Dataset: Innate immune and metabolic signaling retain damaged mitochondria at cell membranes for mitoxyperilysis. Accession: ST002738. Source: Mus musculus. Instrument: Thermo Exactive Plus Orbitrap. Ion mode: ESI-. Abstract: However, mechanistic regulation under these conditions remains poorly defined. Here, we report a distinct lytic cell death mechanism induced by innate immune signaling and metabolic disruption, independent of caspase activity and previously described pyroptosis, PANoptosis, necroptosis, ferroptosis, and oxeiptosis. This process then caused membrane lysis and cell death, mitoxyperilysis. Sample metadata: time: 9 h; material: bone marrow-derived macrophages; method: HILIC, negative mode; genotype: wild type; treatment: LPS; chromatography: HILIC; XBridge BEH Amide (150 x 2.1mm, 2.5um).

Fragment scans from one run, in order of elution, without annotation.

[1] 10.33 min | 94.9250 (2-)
strong (above 10% of base peak) at m/z 94.9251; 79.9571.
weak (below 10%) at m/z 76.9697; 91.6338; 67.0297.

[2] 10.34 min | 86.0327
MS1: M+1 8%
strong (above 10% of base peak) at m/z 86.0327.

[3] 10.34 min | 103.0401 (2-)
strong (above 10% of base peak) at m/z 73.0291; 103.0401.
weak (below 10%) at m/z 59.0133; 57.0340.

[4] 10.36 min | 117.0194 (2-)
strong (above 10% of base peak) at m/z 73.0291; 117.0194; 99.0088.

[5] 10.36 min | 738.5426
strong (above 10% of base peak) at m/z 168.0432; 78.9587; 688.5507; 169.0465.

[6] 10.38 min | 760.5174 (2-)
strong (above 10% of base peak) at m/z 152.9959; 255.2330; 283.2643; 78.9588; 281.2486; 253.2174; 168.0433.
weak (below 10%) at m/z 96.9696; 391.2253; 437.2682; 171.0065; 419.2566; 686.5330; 134.9851; 409.2361.

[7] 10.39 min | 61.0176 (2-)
strong (above 10% of base peak) at m/z 61.0176.

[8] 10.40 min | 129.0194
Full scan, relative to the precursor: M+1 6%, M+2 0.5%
strong (above 10% of base peak) at m/z 85.0293; 129.0195.

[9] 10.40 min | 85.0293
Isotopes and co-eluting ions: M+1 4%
strong (above 10% of base peak) at m/z 85.0293.
weak (below 10%) at m/z 51.9724.

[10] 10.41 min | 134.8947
strong (above 10% of base peak) at m/z 134.8947.
weak (below 10%) at m/z 99.9258.

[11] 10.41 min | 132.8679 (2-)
strong (above 10% of base peak) at m/z 132.8680.
weak (below 10%) at m/z 75.0085.

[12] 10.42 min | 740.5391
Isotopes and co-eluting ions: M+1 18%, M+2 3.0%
strong (above 10% of base peak) at m/z 168.0432; 78.9587; 688.5510; 169.0466.
weak (below 10%) at m/z 690.5573; 170.0475.

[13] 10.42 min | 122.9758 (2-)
strong (above 10% of base peak) at m/z 122.9759; 79.9571; 94.9808.
weak (below 10%) at m/z 64.9697.

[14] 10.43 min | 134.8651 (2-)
strong (above 10% of base peak) at m/z 134.8655.
weak (below 10%) at m/z 99.9259.

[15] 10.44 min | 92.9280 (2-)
strong (above 10% of base peak) at m/z 92.9279; 93.0345.

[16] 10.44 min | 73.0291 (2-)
strong (above 10% of base peak) at m/z 73.0291.
weak (below 10%) at m/z 55.0183.

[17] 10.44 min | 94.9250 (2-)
strong (above 10% of base peak) at m/z 94.9250; 79.9571.
weak (below 10%) at m/z 76.9697.

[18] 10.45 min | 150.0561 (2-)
strong (above 10% of base peak) at m/z 150.0562; 122.0612.
weak (below 10%) at m/z 121.0534; 135.0327; 107.0376; 110.0612; 92.9279; 50.4570.

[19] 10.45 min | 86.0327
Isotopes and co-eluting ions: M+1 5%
strong (above 10% of base peak) at m/z 86.0327.
weak (below 10%) at m/z 62.9461.

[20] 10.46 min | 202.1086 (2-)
strong (above 10% of base peak) at m/z 202.1087; 158.1187; 130.0874.
weak (below 10%) at m/z 114.0926; 140.1080; 114.0382; 140.0541; 71.0134; 164.8363; 156.1033; 169.3889; 123.0803; 140.0716; 89.0063; 75.9381; 150.9281; 164.4242; 95.2864.

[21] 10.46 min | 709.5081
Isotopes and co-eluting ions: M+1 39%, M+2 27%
strong (above 10% of base peak) at m/z 168.0432; 78.9588; 659.5150.

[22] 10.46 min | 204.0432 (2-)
strong (above 10% of base peak) at m/z 177.0923; 168.0668; 158.0613; 150.0563.
weak (below 10%) at m/z 147.0329; 166.1087; 63.7794; 171.7228; 155.8696; 105.4917; 98.6542; 124.1101; 103.4441; 140.3898; 112.4145; 68.3642; 51.6713; 61.9522.

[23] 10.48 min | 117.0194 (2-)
strong (above 10% of base peak) at m/z 73.0291; 117.0194.
weak (below 10%) at m/z 99.0088.

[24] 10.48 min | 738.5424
strong (above 10% of base peak) at m/z 168.0432; 78.9587; 688.5508; 169.0465.

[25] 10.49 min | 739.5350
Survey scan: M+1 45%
strong (above 10% of base peak) at m/z 168.0432; 78.9587; 687.5476.
weak (below 10%) at m/z 689.5544; 169.0465.

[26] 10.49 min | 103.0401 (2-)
strong (above 10% of base peak) at m/z 73.0291; 103.0401; 59.0133; 57.0340.

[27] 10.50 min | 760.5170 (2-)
strong (above 10% of base peak) at m/z 152.9960; 283.2643; 255.2330; 78.9588; 281.2486; 253.2174.
weak (below 10%) at m/z 96.9696; 409.2360; 437.2677; 391.2253; 419.2574; 168.0431; 171.0067; 134.9853.

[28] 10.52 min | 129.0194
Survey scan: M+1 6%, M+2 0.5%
strong (above 10% of base peak) at m/z 85.0293; 129.0194.

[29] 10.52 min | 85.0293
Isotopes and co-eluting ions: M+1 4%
strong (above 10% of base peak) at m/z 85.0293.
weak (below 10%) at m/z 72.0801.

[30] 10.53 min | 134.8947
strong (above 10% of base peak) at m/z 134.8947.
weak (below 10%) at m/z 99.9257.

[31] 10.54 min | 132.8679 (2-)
strong (above 10% of base peak) at m/z 132.8680.
weak (below 10%) at m/z 75.0084; 115.0037; 63.5719.

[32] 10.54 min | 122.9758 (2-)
strong (above 10% of base peak) at m/z 122.9758; 79.9571; 94.9808.
weak (below 10%) at m/z 64.9698.

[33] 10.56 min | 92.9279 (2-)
strong (above 10% of base peak) at m/z 92.9279; 93.0345.

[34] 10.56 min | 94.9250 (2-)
strong (above 10% of base peak) at m/z 94.9250; 79.9571.
weak (below 10%) at m/z 76.9696.

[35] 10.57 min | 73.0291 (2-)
strong (above 10% of base peak) at m/z 73.0291.
weak (below 10%) at m/z 55.0183.

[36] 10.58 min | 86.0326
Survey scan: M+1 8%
strong (above 10% of base peak) at m/z 86.0326.
weak (below 10%) at m/z 76.4031; 58.7636; 60.5703; 72.6450; 70.8783; 62.9484.

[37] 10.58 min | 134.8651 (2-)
strong (above 10% of base peak) at m/z 134.8655.
weak (below 10%) at m/z 99.9258.

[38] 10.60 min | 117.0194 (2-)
strong (above 10% of base peak) at m/z 73.0291; 117.0194; 99.0088.

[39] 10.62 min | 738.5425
strong (above 10% of base peak) at m/z 168.0432; 78.9587; 688.5510; 169.0466.

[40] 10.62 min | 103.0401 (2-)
strong (above 10% of base peak) at m/z 103.0401; 57.0340; 59.0133; 73.0291; 85.0293.
weak (below 10%) at m/z 101.0244.

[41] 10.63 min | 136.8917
strong (above 10% of base peak) at m/z 136.8918.
weak (below 10%) at m/z 93.0345; 79.9571; 99.9258.

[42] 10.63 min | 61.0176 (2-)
strong (above 10% of base peak) at m/z 61.0176.

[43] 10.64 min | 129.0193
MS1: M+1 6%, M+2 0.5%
strong (above 10% of base peak) at m/z 85.0293; 129.0194.

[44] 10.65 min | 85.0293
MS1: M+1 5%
strong (above 10% of base peak) at m/z 85.0293.

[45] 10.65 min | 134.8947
strong (above 10% of base peak) at m/z 134.8947.
weak (below 10%) at m/z 99.9258.

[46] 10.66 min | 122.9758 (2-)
strong (above 10% of base peak) at m/z 122.9758; 79.9571; 94.9808.
weak (below 10%) at m/z 64.9697; 59.0133.

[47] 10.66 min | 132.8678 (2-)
strong (above 10% of base peak) at m/z 132.8679.
weak (below 10%) at m/z 75.0084; 115.0036; 63.5716.

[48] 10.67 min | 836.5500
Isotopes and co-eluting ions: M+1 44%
strong (above 10% of base peak) at m/z 283.2643; 152.9959; 78.9587; 329.2489.
weak (below 10%) at m/z 284.2677; 96.9696; 419.2569; 281.2486; 437.2676; 285.2718.

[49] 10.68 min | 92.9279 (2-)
strong (above 10% of base peak) at m/z 92.9279; 93.0345.

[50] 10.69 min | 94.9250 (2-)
strong (above 10% of base peak) at m/z 94.9250; 79.9571.
weak (below 10%) at m/z 76.9697.

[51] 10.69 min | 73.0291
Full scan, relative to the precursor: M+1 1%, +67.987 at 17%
strong (above 10% of base peak) at m/z 73.0291.
weak (below 10%) at m/z 55.0183.

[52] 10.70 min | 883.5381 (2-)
strong (above 10% of base peak) at m/z 281.2486; 241.0119; 303.2330; 152.9959; 78.9587; 223.0014.
weak (below 10%) at m/z 96.9696; 259.0223; 259.2430; 297.0381; 315.0487; 417.2414; 579.2946; 283.2643.

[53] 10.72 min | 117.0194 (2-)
strong (above 10% of base peak) at m/z 73.0291; 117.0194.
weak (below 10%) at m/z 99.0088.

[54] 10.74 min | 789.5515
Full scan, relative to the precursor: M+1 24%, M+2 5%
strong (above 10% of base peak) at m/z 283.2643; 152.9959; 284.2677; 78.9587; 281.2487; 282.2520.
weak (below 10%) at m/z 96.9696; 153.9993; 168.0433; 419.2570; 420.2608; 437.2680; 438.2713.

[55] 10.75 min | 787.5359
strong (above 10% of base peak) at m/z 152.9959; 281.2486; 282.2520; 78.9588; 283.2643; 284.2676; 279.2329; 280.2363; 96.9696.
weak (below 10%) at m/z 153.9993; 171.0065; 134.9852; 417.2414; 418.2449.

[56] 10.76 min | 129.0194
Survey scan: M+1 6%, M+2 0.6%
strong (above 10% of base peak) at m/z 85.0293.
weak (below 10%) at m/z 129.0194.

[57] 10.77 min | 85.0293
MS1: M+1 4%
strong (above 10% of base peak) at m/z 85.0293.

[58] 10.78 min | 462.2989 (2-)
strong (above 10% of base peak) at m/z 196.0381; 78.9587; 140.0119; 265.2536; 462.2991; 401.2464.
weak (below 10%) at m/z 152.9959; 122.0013.

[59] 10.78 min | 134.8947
strong (above 10% of base peak) at m/z 134.8947.
weak (below 10%) at m/z 99.9257.

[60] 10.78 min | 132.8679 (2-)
strong (above 10% of base peak) at m/z 132.8679.
weak (below 10%) at m/z 75.0084.

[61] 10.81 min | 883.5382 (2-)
strong (above 10% of base peak) at m/z 281.2486; 241.0120; 303.2331; 152.9960; 78.9587; 255.2330; 223.0014.
weak (below 10%) at m/z 96.9696; 259.0225; 329.2490; 283.2643; 259.2430; 297.0382; 315.0489; 417.2413; 579.2950; 301.2177.

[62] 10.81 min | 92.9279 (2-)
strong (above 10% of base peak) at m/z 92.9279; 93.0345.

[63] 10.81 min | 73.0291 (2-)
strong (above 10% of base peak) at m/z 73.0291.
weak (below 10%) at m/z 55.0183.

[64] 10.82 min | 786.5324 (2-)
strong (above 10% of base peak) at m/z 281.2486; 152.9959; 283.2643; 78.9587; 279.2329.
weak (below 10%) at m/z 96.9696; 417.2414; 419.2570; 435.2519.

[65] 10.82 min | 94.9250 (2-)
strong (above 10% of base peak) at m/z 94.9250; 79.9571.
weak (below 10%) at m/z 91.6330; 76.9698; 67.0297.

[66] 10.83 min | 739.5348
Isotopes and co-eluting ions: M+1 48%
strong (above 10% of base peak) at m/z 168.0432; 78.9587; 687.5476.
weak (below 10%) at m/z 689.5544; 169.0465.

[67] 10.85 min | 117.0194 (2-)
strong (above 10% of base peak) at m/z 73.0291; 117.0194.
weak (below 10%) at m/z 99.0088.

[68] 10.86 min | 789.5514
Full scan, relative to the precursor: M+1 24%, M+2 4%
strong (above 10% of base peak) at m/z 283.2643; 152.9960; 284.2677; 78.9588; 281.2487; 282.2520.
weak (below 10%) at m/z 96.9696; 153.9993; 419.2572; 437.2677; 420.2604; 438.2708.

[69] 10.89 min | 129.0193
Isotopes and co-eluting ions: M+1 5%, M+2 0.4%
strong (above 10% of base peak) at m/z 85.0292.
weak (below 10%) at m/z 129.0194.

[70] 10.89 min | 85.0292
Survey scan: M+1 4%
strong (above 10% of base peak) at m/z 85.0293.
weak (below 10%) at m/z 65.0933.

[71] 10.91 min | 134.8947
strong (above 10% of base peak) at m/z 134.8947.
weak (below 10%) at m/z 99.9258.

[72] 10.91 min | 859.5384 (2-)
strong (above 10% of base peak) at m/z 241.0119; 279.2329; 281.2486; 255.2329; 305.2488; 152.9959; 78.9587; 223.0014; 96.9696; 259.0223; 297.0382.
weak (below 10%) at m/z 283.2642; 315.0488; 277.2174; 417.2413; 256.2365; 579.2950; 391.2262.

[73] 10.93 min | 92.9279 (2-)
strong (above 10% of base peak) at m/z 92.9279; 93.0345.
weak (below 10%) at m/z 91.6330.

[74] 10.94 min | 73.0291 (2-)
strong (above 10% of base peak) at m/z 73.0291.
weak (below 10%) at m/z 55.0184.
